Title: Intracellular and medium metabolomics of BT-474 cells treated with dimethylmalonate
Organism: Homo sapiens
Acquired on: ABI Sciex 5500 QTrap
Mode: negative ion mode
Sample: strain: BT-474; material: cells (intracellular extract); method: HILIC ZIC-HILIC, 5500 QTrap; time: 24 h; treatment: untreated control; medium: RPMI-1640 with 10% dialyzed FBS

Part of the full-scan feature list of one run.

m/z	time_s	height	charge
269.249	84	2.7e4	-
195.045	85	1.4e3	-
253.217	93	1.4e5	-
255.230	95	7.6e5	-
227.202	96	6.0e4	-
78.960	97	3.0e4	-
78.960	97	2.6e4	-
78.960	97	1.9e4	-
93.035	98	4.5e5	-
195.045	98	3.1e5	-
88.052	103	1.1e5	-
78.960	122	9.3e2	-
78.960	125	6.2e2	-
93.035	165	2.8e6	-
195.045	165	1.7e6	-
88.052	166	3.7e6	-
59.014	166	1.1e6	-
73.030	166	7.0e5	-
78.960	166	5.4e4	-
78.960	166	4.5e4	-
78.960	168	4.6e4	-
87.009	180	3.6e5	-
71.014	181	5.2e5	-
44.998	221	1.3e6	-
147.045	229	1.0e6	-
78.960	230	1.2e3	-
78.960	237	9.3e2	-
408.011	243	3.1e2	-
78.960	247	1.5e3	-
408.011	255	4.3e2	-
78.960	255	3.6e3	-
78.960	258	3.8e3	-
78.960	259	2.2e3	-
408.011	261	6.2e2	-
408.011	262	1.8e3	-
78.960	267	2.5e4	-
408.011	271	3.0e3	-
408.011	280	2.6e4	-
408.011	283	3.9e4	-
78.960	284	8.8e4	-
